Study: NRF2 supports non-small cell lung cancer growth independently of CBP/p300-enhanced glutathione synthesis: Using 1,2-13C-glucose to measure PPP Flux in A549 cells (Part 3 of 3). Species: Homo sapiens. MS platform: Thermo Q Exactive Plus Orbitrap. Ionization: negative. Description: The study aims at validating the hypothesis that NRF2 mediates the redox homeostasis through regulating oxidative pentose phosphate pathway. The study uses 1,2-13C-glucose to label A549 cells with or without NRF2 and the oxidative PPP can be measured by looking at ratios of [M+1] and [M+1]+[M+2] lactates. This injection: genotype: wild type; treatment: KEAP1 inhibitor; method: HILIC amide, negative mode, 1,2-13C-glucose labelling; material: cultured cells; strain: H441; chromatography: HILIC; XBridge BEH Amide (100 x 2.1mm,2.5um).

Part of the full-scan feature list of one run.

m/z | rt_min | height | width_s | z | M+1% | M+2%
82.953 | 9.65 | 4.3e6 | 4 | - | - | -
115.039 | 9.65 | 6.5e5 | 21 | - | - | -
129.055 | 9.65 | 6.1e5 | 126 | - | - | -
116.927 | 9.65 | 2.6e6 | 2 | - | - | -
134.046 | 9.65 | 1.3e6 | 1 | - | - | -
61.017 | 9.67 | 5.1e6 | 2 | - | - | -
116.927 | 9.67 | 2.5e6 | 2 | - | - | -
82.953 | 9.73 | 4.3e6 | 2 | - | - | -
61.987 | 9.73 | 3.8e6 | 3 | - | - | -
114.055 | 9.73 | 8.7e5 | 10 | - | - | -
96.968 | 9.74 | 1.4e6 | 29 | - | - | -
91.030 | 9.74 | 1.0e6 | 4 | - | - | -
61.987 | 9.76 | 3.4e6 | 3 | - | - | -
82.953 | 9.77 | 4.4e6 | 3 | - | - | -
191.019 | 9.77 | 7.0e5 | 266 | - | - | -
61.017 | 9.80 | 5.1e6 | 3 | - | - | -
134.046 | 9.81 | 1.1e6 | 18 | - | - | -
116.927 | 9.82 | 2.5e6 | 8 | - | - | -
61.987 | 9.84 | 3.7e6 | 18 | - | - | -
84.950 | 9.84 | 1.6e6 | 21 | - | - | -
115.039 | 9.84 | 6.8e5 | 10 | - | - | -
119.034 | 9.85 | 5.9e5 | 68 | - | - | -
89.023 | 9.86 | 2.4e6 | 11 | - | - | -
147.029 | 9.87 | 2.8e5 | 261 | - | - | -
116.927 | 9.87 | 2.4e6 | 3 | - | - | -
91.030 | 9.87 | 1.1e6 | 9 | - | - | -
82.953 | 9.90 | 4.4e6 | 2 | - | - | -
82.953 | 9.93 | 4.4e6 | 3 | - | - | -
116.927 | 9.93 | 2.4e6 | 1 | - | - | -
82.953 | 9.98 | 4.1e6 | 2 | - | - | -
89.023 | 9.99 | 2.4e6 | 10 | - | - | -
91.030 | 9.99 | 1.0e6 | 20 | - | - | -
116.927 | 10.00 | 2.3e6 | 7 | - | - | -
193.026 | 10.00 | 3.1e5 | 260 | - | - | -
115.003 | 10.00 | 5.3e5 | 14 | - | - | -
82.953 | 10.01 | 4.3e6 | 1 | - | - | -
119.016 | 10.01 | 9.3e5 | 9 | - | - | -
142.019 | 10.01 | 7.2e5 | 60 | - | - | -
119.034 | 10.01 | 5.6e5 | 3 | - | - | -
115.002 | 10.06 | 5.2e5 | 4 | - | - | -
89.023 | 10.08 | 2.3e6 | 3 | - | - | -
61.987 | 10.11 | 3.3e6 | 3 | - | - | -
114.055 | 10.11 | 7.9e5 | 23 | - | - | -
82.953 | 10.13 | 4.5e6 | 8 | - | - | -
119.016 | 10.13 | 9.4e5 | 65 | - | - | -
116.927 | 10.13 | 2.4e6 | 7 | - | - | -
115.002 | 10.15 | 5.2e5 | 102 | - | - | -
82.953 | 10.16 | 4.3e6 | 3 | - | - | -
116.927 | 10.18 | 2.4e6 | 2 | - | - | -
84.950 | 10.18 | 1.6e6 | 15 | - | - | -
179.037 | 10.18 | 4.5e5 | 89 | - | - | -
89.023 | 10.22 | 2.4e6 | 14 | - | - | -
115.039 | 10.22 | 6.8e5 | 46 | 1 | 10 | -
129.055 | 10.22 | 5.9e5 | 11 | - | - | -
82.953 | 10.22 | 4.5e6 | 4 | - | - | -
116.927 | 10.22 | 2.2e6 | 4 | - | - | -
61.987 | 10.23 | 3.4e6 | 22 | - | - | -
96.968 | 10.26 | 1.2e6 | 4 | - | - | -
82.953 | 10.26 | 4.4e6 | 2 | - | - | -
116.927 | 10.27 | 2.1e6 | 1 | - | - | -
82.953 | 10.29 | 4.2e6 | 1 | - | - | -
91.030 | 10.29 | 1.1e6 | 3 | - | - | -
135.020 | 10.30 | 5.2e5 | 9 | - | - | -
134.046 | 10.30 | 1.0e6 | 4 | - | - | -
116.927 | 10.33 | 2.2e6 | 3 | - | - | -
96.968 | 10.34 | 1.2e6 | 3 | - | - | -
91.030 | 10.34 | 1.0e6 | 3 | - | - | -
114.055 | 10.34 | 7.2e5 | 4 | - | - | -
82.953 | 10.34 | 4.4e6 | 5 | - | - | -
89.023 | 10.34 | 2.4e6 | 2 | - | - | -
116.927 | 10.35 | 2.0e6 | 1 | - | - | -
135.020 | 10.39 | 5.1e5 | 14 | - | - | -
89.023 | 10.39 | 2.4e6 | 4 | - | - | -
134.046 | 10.41 | 9.3e5 | 1 | - | - | -
89.023 | 10.42 | 2.2e6 | 1 | - | - | -
116.927 | 10.43 | 2.2e6 | 5 | - | - | -
114.055 | 10.43 | 7.2e5 | 21 | - | - | -
82.953 | 10.45 | 4.4e6 | 2 | - | - | -
116.927 | 10.45 | 2.1e6 | 2 | - | - | -
96.968 | 10.47 | 1.2e6 | 13 | - | - | -
82.953 | 10.49 | 4.4e6 | 3 | - | - | -
91.030 | 10.49 | 1.1e6 | 18 | - | - | -
155.001 | 10.50 | 4.3e6 | 76 | - | - | -
129.055 | 10.50 | 5.8e5 | 20 | - | - | -
82.953 | 10.50 | 4.4e6 | 5 | - | - | -
116.927 | 10.53 | 2.1e6 | 4 | - | - | -
84.950 | 10.54 | 1.6e6 | 22 | - | - | -
61.987 | 10.54 | 3.2e6 | 3 | - | - | -
116.927 | 10.57 | 2.0e6 | 1 | - | - | -
61.987 | 10.58 | 3.2e6 | 4 | - | - | -
82.953 | 10.60 | 4.3e6 | 3 | - | - | -
119.034 | 10.61 | 5.4e5 | 2 | - | - | -
89.023 | 10.62 | 2.3e6 | 27 | - | - | -
116.927 | 10.62 | 2.1e6 | 4 | - | - | -
84.950 | 10.62 | 1.5e6 | 3 | - | - | -
116.927 | 10.68 | 2.0e6 | 2 | - | - | -
82.953 | 10.70 | 4.3e6 | 1 | - | - | -
61.987 | 10.70 | 3.2e6 | 9 | - | - | -
82.953 | 10.71 | 4.4e6 | 1 | - | - | -
91.030 | 10.72 | 1.1e6 | 35 | - | - | -
116.927 | 10.72 | 2.0e6 | 4 | - | - | -
115.039 | 10.73 | 6.5e5 | 11 | - | - | -
84.950 | 10.74 | 1.6e6 | 9 | - | - | -
114.055 | 10.74 | 6.7e5 | 5 | - | - | -
82.953 | 10.75 | 4.4e6 | 2 | - | - | -
82.953 | 10.76 | 4.3e6 | 2 | - | - | -
96.968 | 10.76 | 1.1e6 | 10 | - | - | -
119.034 | 10.76 | 5.7e5 | 9 | 1 | 8 | -
134.046 | 10.77 | 9.3e5 | 3 | - | - | -
135.020 | 10.77 | 4.6e5 | 12 | - | - | -
119.034 | 10.81 | 5.9e5 | 2 | - | - | -
61.987 | 10.82 | 3.1e6 | 3 | - | - | -
73.028 | 10.83 | 5.4e5 | 6 | - | - | -
116.927 | 10.84 | 1.9e6 | 4 | - | - | -
82.953 | 10.84 | 4.4e6 | 6 | - | - | -
84.950 | 10.84 | 1.5e6 | 6 | - | - | -
135.020 | 10.84 | 4.3e5 | 18 | - | - | -
119.034 | 10.85 | 5.6e5 | 4 | - | - | -
61.987 | 10.86 | 3.2e6 | 8 | - | - | -
114.055 | 10.87 | 6.7e5 | 5 | - | - | -
142.019 | 10.88 | 6.2e5 | 13 | - | - | -
82.953 | 10.90 | 4.4e6 | 3 | - | - | -
116.927 | 10.90 | 1.8e6 | 3 | - | - | -
119.034 | 10.93 | 5.8e5 | 6 | 1 | 7 | -
134.046 | 10.95 | 9.3e5 | 17 | - | - | -
82.953 | 10.96 | 4.7e6 | 5 | - | - | -
116.927 | 10.96 | 2.0e6 | 3 | - | - | -
133.013 | 10.97 | 3.8e6 | 2 | - | - | -
61.987 | 10.99 | 3.2e6 | 4 | - | - | -
115.039 | 10.99 | 6.7e5 | 22 | - | - | -
129.055 | 11.00 | 5.8e5 | 49 | - | - | -
119.034 | 11.01 | 5.8e5 | 3 | - | - | -
116.927 | 11.02 | 1.8e6 | 3 | - | - | -
133.013 | 11.03 | 3.7e6 | 13 | - | - | -
96.968 | 11.04 | 1.1e6 | 22 | - | - | -
84.950 | 11.07 | 1.6e6 | 6 | - | - | -
61.017 | 11.08 | 5.1e6 | 5 | - | - | -
119.034 | 11.08 | 5.7e5 | 3 | - | - | -
82.953 | 11.10 | 4.4e6 | 4 | - | - | -
61.987 | 11.10 | 3.1e6 | 7 | - | - | -
82.953 | 11.13 | 4.5e6 | 1 | - | - | -
82.953 | 11.15 | 4.3e6 | 1 | - | - | -
82.953 | 11.16 | 4.4e6 | 1 | - | - | -
61.987 | 11.17 | 3.0e6 | 2 | - | - | -
82.953 | 11.18 | 4.3e6 | 1 | - | - | -
135.020 | 11.19 | 3.8e5 | 5 | - | - | -
119.034 | 11.21 | 5.9e5 | 18 | - | - | -
82.953 | 11.22 | 4.7e6 | 3 | - | - | -
133.013 | 11.22 | 3.7e6 | 22 | - | - | -
84.950 | 11.22 | 1.6e6 | 16 | - | - | -
82.953 | 11.25 | 4.3e6 | 1 | - | - | -
89.023 | 11.25 | 2.3e6 | 7 | - | - | -
142.019 | 11.26 | 6.8e5 | 22 | - | - | -
82.953 | 11.28 | 4.5e6 | 3 | - | - | -
147.011 | 11.30 | 3.4e5 | 184 | - | - | -
61.017 | 11.31 | 5.0e6 | 1 | - | - | -
135.020 | 11.33 | 3.8e5 | 1 | - | - | -
82.953 | 11.34 | 4.4e6 | 3 | - | - | -
61.987 | 11.34 | 3.1e6 | 8 | - | - | -
115.039 | 11.34 | 6.5e5 | 5 | 1 | 10 | -
61.017 | 11.34 | 5.1e6 | 8 | - | - | -
60.017 | 11.37 | 2.9e5 | 2 | - | - | -
61.987 | 11.38 | 2.9e6 | 3 | - | - | -
116.927 | 11.38 | 1.6e6 | 3 | - | - | -
115.039 | 11.39 | 6.3e5 | 4 | - | - | -
134.046 | 11.42 | 9.0e5 | 28 | - | - | -
82.953 | 11.42 | 4.4e6 | 5 | - | - | -
116.927 | 11.43 | 1.8e6 | 13 | - | - | -
91.030 | 11.43 | 1.0e6 | 17 | - | - | -
135.020 | 11.43 | 4.3e5 | 9 | - | - | -
61.987 | 11.44 | 3.0e6 | 5 | - | - | -
89.023 | 11.44 | 2.4e6 | 20 | - | - | -
82.953 | 11.47 | 4.4e6 | 1 | - | - | -
115.039 | 11.48 | 6.6e5 | 4 | - | - | -
82.953 | 11.49 | 4.4e6 | 1 | - | - | -
142.019 | 11.49 | 6.7e5 | 44 | - | - | -
179.037 | 11.49 | 4.0e5 | 16 | - | - | -
84.950 | 11.52 | 1.6e6 | 15 | - | - | -
135.020 | 11.52 | 3.3e5 | 3 | - | - | -
61.987 | 11.55 | 2.9e6 | 3 | - | - | -
82.953 | 11.56 | 4.5e6 | 4 | - | - | -
115.039 | 11.56 | 6.5e5 | 5 | - | - | -
119.034 | 11.57 | 6.0e5 | 15 | - | - | -
135.020 | 11.58 | 3.1e5 | 3 | - | - | -
82.953 | 11.60 | 4.4e6 | 3 | - | - | -
82.953 | 11.61 | 4.2e6 | 2 | - | - | -
61.017 | 11.63 | 5.0e6 | 2 | - | - | -
123.901 | 11.63 | 5.0e5 | 13 | - | - | -
82.953 | 11.63 | 4.6e6 | 4 | - | - | -
133.013 | 11.64 | 3.2e6 | 7 | - | - | -
116.927 | 11.64 | 1.7e6 | 32 | - | - | -
84.950 | 11.64 | 1.6e6 | 12 | - | - | -
115.039 | 11.64 | 6.8e5 | 7 | - | - | -
143.070 | 11.64 | 5.2e5 | 244 | - | - | -
61.987 | 11.66 | 2.9e6 | 6 | - | - | -
135.020 | 11.66 | 3.5e5 | 3 | - | - | -
119.034 | 11.67 | 6.3e5 | 9 | - | - | -
119.016 | 11.70 | 9.0e5 | 35 | - | - | -
135.020 | 11.70 | 3.4e5 | 4 | - | - | -
82.953 | 11.71 | 4.6e6 | 2 | - | - | -
